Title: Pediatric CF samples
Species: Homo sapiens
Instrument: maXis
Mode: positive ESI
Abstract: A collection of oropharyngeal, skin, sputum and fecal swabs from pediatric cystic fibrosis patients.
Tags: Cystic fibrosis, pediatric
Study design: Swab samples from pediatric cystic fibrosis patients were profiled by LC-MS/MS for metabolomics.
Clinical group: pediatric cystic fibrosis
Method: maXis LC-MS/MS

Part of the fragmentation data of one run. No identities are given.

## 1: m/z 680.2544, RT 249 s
strong (>30%): 337.1034 365.1354
medium (5-30%): 338.1068 366.1399

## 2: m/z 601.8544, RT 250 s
strong (>30%): 133.0851 221.1371 365.1325
medium (5-30%): 89.0625 117.0843 129.0581 131.0731 142.0887 144.0724 166.0891 177.1095 178.1153 189.1016 199.1277 219.1181 283.1769 309.1872 337.1015 338.1083 366.1374 383.0425 397.2435 408.0638 409.0461 433.1637 442.9158 553.2714 601.8476

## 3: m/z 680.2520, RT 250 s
strong (>30%): 337.1055 365.1348
medium (5-30%): 338.1053 366.1385

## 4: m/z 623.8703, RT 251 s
strong (>30%): 133.0847 177.1124 233.0789 337.1058
medium (5-30%): 89.0574 107.0533 117.0901 144.0794 175.0998 178.1173 188.1028 210.1132 221.1353 232.1236 277.1036 277.1684 298.6725 307.1533 311.2552 327.1934 338.1090 352.2093 365.1395 381.1425 411.0979 495.1698 621.9192 622.0260

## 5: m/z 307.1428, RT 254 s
strong (>30%): 191.0587 209.0683
medium (5-30%): 155.0352 173.0475 174.0506 210.0748 227.0793

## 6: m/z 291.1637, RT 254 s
strong (>30%): 193.0912 195.0884
medium (5-30%): 95.0712 149.0107 157.0690 175.0821 177.0762 191.0562 194.0920 209.0695 213.1001 231.1092 255.1406 273.1522 274.1517
weak (<5%): 85.0128 105.0350 173.0449 176.0820 246.8992

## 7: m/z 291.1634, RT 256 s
strong (>30%): 175.0815 193.0911 209.0677
medium (5-30%): 155.0405 159.0654 166.0839 172.9474 194.0939 195.0875 211.9929 216.0083 231.1060 246.9110 255.1459 273.1570
weak (<5%): 81.9606 105.0353 113.0780 135.9919 176.0848 217.0940 220.1100 255.0383 256.1408

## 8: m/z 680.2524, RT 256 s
strong (>30%): 337.1028 365.1349
medium (5-30%): 338.1060 366.1364

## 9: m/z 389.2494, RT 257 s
strong (>30%): 389.2502
medium (5-30%): 109.0990 119.0497 123.0228 133.0165 139.0049 139.0426 159.0644 164.9212 173.0467 187.0616 193.0899 194.9279 215.0216 215.0997 233.0909 237.0581 245.1132 249.0218 262.1273 271.0512 291.1571 292.0305 309.1446
weak (<5%): 241.0931 252.9713 334.0479 353.8876

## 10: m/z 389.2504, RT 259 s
strong (>30%): 389.2486
medium (5-30%): 131.0006 149.0199 149.0571 159.1146 161.0126 169.0858 182.0959 193.0938 193.1187 209.0716 215.0195 215.0585 248.9342 249.1004 252.0532 255.0257 265.0336 269.9191 270.0227 273.0383 284.1397 309.0341 316.2310 325.2640 340.9342 363.0754 387.2358

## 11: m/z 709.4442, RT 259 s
strong (>30%): 365.1345
medium (5-30%): 193.1147 232.1351 337.1056 366.1399 539.1729 565.8660 707.4089
weak (<5%): 133.0894 188.1022 203.1078 208.0512 221.1413 271.1686 327.1055 421.5192 544.3786 551.1464 564.0515 594.3243 674.8601 707.3708

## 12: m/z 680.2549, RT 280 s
strong (>30%): 337.1026 365.1334
medium (5-30%): 338.1091 366.1379

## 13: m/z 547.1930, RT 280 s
strong (>30%): 337.1028
medium (5-30%): 233.0765 338.1049
weak (<5%): 234.0802

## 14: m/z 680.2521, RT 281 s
strong (>30%): 337.1038 365.1345
medium (5-30%): 338.1066 366.1362

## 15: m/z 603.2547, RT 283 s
strong (>30%): 365.1351
medium (5-30%): 261.1069 366.1371
weak (<5%): 262.1125

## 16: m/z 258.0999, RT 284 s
strong (>30%): 105.0335
medium (5-30%): 106.0356 121.1050 130.9964 145.0898 163.0738 164.0702 215.0227 224.9389
weak (<5%): 109.0985 193.0906 222.8414 229.0961 234.1114 243.2075 246.9103

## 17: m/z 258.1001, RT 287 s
strong (>30%): 105.0330
medium (5-30%): 106.0373 163.0746 197.0115 215.0208
weak (<5%): 179.0002

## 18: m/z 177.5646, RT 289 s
strong (>30%): 105.0334
medium (5-30%): 78.0397 95.0680 112.9969 115.0049 130.9998 142.0771 149.0084 151.0298 169.0406
weak (<5%): 133.0112 136.0884

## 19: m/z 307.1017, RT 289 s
strong (>30%): 105.0328 199.0461
medium (5-30%): 91.0560 106.0369 117.0365 119.0353 133.0117 135.0503 137.0544 145.0101 163.0194 165.0224 171.0377 177.0357 181.0354 200.0447 201.0141 201.0452 203.0555 204.0547 215.0199 221.0659 222.0627 239.0735 240.0800 241.0705 245.0738 279.1152

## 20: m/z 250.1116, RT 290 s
strong (>30%): 105.0335 181.0352 199.0456 221.0659 239.0752
medium (5-30%): 95.0513 100.0303 115.0036 117.0407 135.0495 137.0437 144.0932 145.0129 156.0615 163.0247 163.0713 164.0298 173.0664 193.0130 200.0429 201.0430 203.0493 205.0484 223.0594 237.0600 240.0770
weak (<5%): 105.0602 182.0311

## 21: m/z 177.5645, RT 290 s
strong (>30%): 105.0326
medium (5-30%): 77.0370 82.9859 96.9414 96.9954 106.0379 112.9902 122.0696 124.9774 131.0014 133.0150 134.0935 137.0932 149.0131 151.0266 153.0109 155.0162 167.0207 171.0825 173.0437 175.9830
weak (<5%): 162.1269

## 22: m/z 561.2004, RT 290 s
strong (>30%): 197.0112 215.0215 261.1096 313.0929 323.0771 341.0856
medium (5-30%): 131.0364 134.1048 160.9899 161.9934 179.0030 180.9999 198.0119 255.0523 262.1129 263.1155 277.0760 295.0827 314.0995 321.1655 322.1683 324.0751 324.1807 325.1935 345.0683 383.2238 394.0497 434.0675

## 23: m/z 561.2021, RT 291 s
strong (>30%): 215.0201 261.1099 295.0817 313.0984 323.0790 341.0902
medium (5-30%): 179.0040 195.0523 197.0100 209.1212 215.1245 216.0253 224.0743 233.0318 239.0733 255.0441 266.0744 297.0909 321.1297 321.1672 323.1844 324.0829 325.1953 335.0719 337.1027 342.0924 417.1010 559.3505

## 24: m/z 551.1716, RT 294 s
strong (>30%): 215.0227 295.0822 313.0944 331.0595
medium (5-30%): 160.9898 179.0006 191.0607 197.0115 219.0303 233.0317 237.0445 241.0734 255.0517 261.1063 277.0734 278.0779 296.0859 311.0836 313.0534 314.0957 332.0626 333.0581 399.1105 515.1854
weak (<5%): 209.0653 216.0268 238.0400 246.0461

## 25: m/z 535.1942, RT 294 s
strong (>30%): 239.0763 261.1088 279.1081 297.0711 315.0813 316.0835
medium (5-30%): 163.0716 179.0046 191.0647 203.0565 209.1172 215.0206 221.0630 235.0921 237.0578 262.1057 278.1526 280.1068 295.0891 297.1170 299.2356 317.0832 337.1118 383.1357 480.2171 499.2137 500.2200 533.3163

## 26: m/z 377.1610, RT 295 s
strong (>30%): 105.0335 197.0817 215.0224 258.1003 295.0821 313.0987
medium (5-30%): 124.0469 145.0677 157.0486 160.9897 163.0733 173.0461 178.9979 191.0582 197.0109 198.0218 205.0758 206.0910 207.0625 209.0708 233.0358 237.0408 249.1009 277.0750 289.1271 296.0847 314.0985 319.0442

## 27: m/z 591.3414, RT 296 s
strong (>30%): 261.1100 353.2273 371.2241
medium (5-30%): 231.1076 253.1269 262.1132 271.1350 335.2053 336.2073 354.2316 355.2135 372.2284 387.2118
weak (<5%): 351.1742 351.2126 353.1700

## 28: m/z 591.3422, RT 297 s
strong (>30%): 261.1078 353.2264
medium (5-30%): 231.1062 262.1121 271.1381 335.2084 336.2095 354.2255 365.1359 371.2254
weak (<5%): 164.9171 387.1998

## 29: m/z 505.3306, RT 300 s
strong (>30%): 267.1550 505.3339
medium (5-30%): 133.0790 141.0739 149.0529 207.1333 219.0548 237.0999 244.0985 245.0723 247.1694 249.0912 258.1208 259.0155 259.0898 261.1057 262.1148 265.1360 266.1439 267.1194 268.1573 269.0829 269.1346 303.1934 315.0797 363.0394 375.1034 397.0394

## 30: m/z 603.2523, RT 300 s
strong (>30%): 365.1354
medium (5-30%): 259.0940 261.1095 366.1395 367.1430
weak (<5%): 262.1105

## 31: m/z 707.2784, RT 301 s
strong (>30%): 365.1355 366.1366
medium (5-30%): 115.0534 117.0707 165.0974 227.0983 229.0672 263.1616 265.1425 279.1696 282.1435 297.0125 305.1418 317.0910 318.1526 319.1459 331.2204 337.1076 347.1738 366.1707 367.1471 373.3327 414.1838 467.2513 483.9297 553.9242 563.5612 611.3091

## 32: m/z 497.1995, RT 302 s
strong (>30%): 261.1080
medium (5-30%): 175.1118 257.1126 259.0912 262.1107 337.0950 377.1535 433.4854 437.1756 497.2062
weak (<5%): 117.0691 149.0569 259.0595 260.0919 353.8463 400.4805

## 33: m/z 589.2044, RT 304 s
strong (>30%): 337.1049
medium (5-30%): 149.0557 264.0831 275.0855 276.0886 277.1405 279.1606 338.1109 489.1809
weak (<5%): 210.1199 250.9369 277.1786 353.1995 366.1400 370.1194 373.0299

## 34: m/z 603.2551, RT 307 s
strong (>30%): 259.0941 365.1356 366.1384
medium (5-30%): 261.1081
weak (<5%): 337.1006

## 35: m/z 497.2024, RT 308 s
strong (>30%): 259.0934 261.1088
medium (5-30%): 175.1190 182.0671 195.1121 215.0220 217.1179 233.0885 253.1370 257.1142 260.0944 262.1127 273.1642 290.1370 291.1204 303.1567 305.9444 315.0691 317.1380 335.1342 345.4157 377.1519 397.9167 437.1771 473.2535 479.0588 497.2003
weak (<5%): 350.7749

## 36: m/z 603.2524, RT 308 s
strong (>30%): 365.1353
medium (5-30%): 259.0968 261.1077 291.1594 337.1087 366.1395

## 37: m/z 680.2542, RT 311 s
strong (>30%): 337.1031 365.1344
medium (5-30%): 338.1082 366.1393

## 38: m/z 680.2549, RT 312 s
strong (>30%): 337.1030 365.1340
medium (5-30%): 338.1069 366.1402

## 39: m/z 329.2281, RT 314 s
strong (>30%): 105.0331 149.0593
medium (5-30%): 93.0310 105.0709 107.0504 107.0834 133.0666 147.1204 153.0715 161.1356 165.1275 172.0605 177.0878 177.1561 180.9917 181.0327 195.0594 197.0128 200.9669 209.0666 213.0547 215.0206 219.0964 234.0031 245.0248 249.0917 284.1101 323.0493

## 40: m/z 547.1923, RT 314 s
strong (>30%): 337.1050
medium (5-30%): 233.0784 338.1076
weak (<5%): 261.1088

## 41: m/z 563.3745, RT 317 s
strong (>30%): 563.3730
medium (5-30%): 244.1046 251.1313 261.1095 266.0570 279.0833 290.1461 331.0136 337.1027 366.1328 390.1634 498.4805 561.3665
weak (<5%): 128.0623 250.1474 250.1771 253.0100 267.1582 342.0529 345.8615 351.2143 365.1286 372.1390 374.0621 405.6612 468.8483 491.5875 493.0295

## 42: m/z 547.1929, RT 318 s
strong (>30%): 337.1029
medium (5-30%): 233.0776 338.1047
weak (<5%): 339.1053

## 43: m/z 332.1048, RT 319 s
strong (>30%): 105.0336 149.0591
medium (5-30%): 150.0626 202.1064
weak (<5%): 109.0975

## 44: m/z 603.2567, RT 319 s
strong (>30%): 365.1345
medium (5-30%): 261.1104 262.1174 337.1007 338.1013 366.1357 405.0597
weak (<5%): 131.0865 503.2715

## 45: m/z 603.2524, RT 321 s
strong (>30%): 261.1100 365.1327
medium (5-30%): 149.0552 215.0256 233.0759 259.0935 262.2449 267.0580 304.8498 306.8519 332.1536 337.1015 362.1682 365.1965 366.1372 367.1421 374.9112 378.1282 413.0511 445.0828 460.0981 500.8235 559.2946 601.3587
weak (<5%): 125.0915 332.1017 383.2055 488.0363

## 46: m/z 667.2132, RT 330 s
strong (>30%): 337.1034 353.0983
medium (5-30%): 338.1075 354.1012
weak (<5%): 609.2599

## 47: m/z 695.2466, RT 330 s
strong (>30%): 353.0977 365.1349
medium (5-30%): 337.1037 354.1005 366.1386
weak (<5%): 367.1427

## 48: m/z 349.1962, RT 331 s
strong (>30%): 121.0283 149.0596 165.0543
medium (5-30%): 105.0346 111.0423 122.0310 150.0610 166.0571 197.0112
weak (<5%): 109.0303 215.0310

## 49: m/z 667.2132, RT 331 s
strong (>30%): 337.1030 353.0979
medium (5-30%): 338.1060 354.1016

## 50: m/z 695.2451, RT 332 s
strong (>30%): 353.0986 365.1347
medium (5-30%): 354.1023 366.1384

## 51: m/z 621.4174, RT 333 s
strong (>30%): 621.4151
medium (5-30%): 337.0992 365.1333
weak (<5%): 87.0420 119.0474 135.0429 136.0448 189.0564 220.1339 222.8809 223.0989 229.1358 272.8443 277.1149 278.1836 285.0334 293.1335 305.2116 309.1465 338.1024 353.0983 389.0314 420.9688 420.9980 427.0541 433.2118 459.0154 619.0581
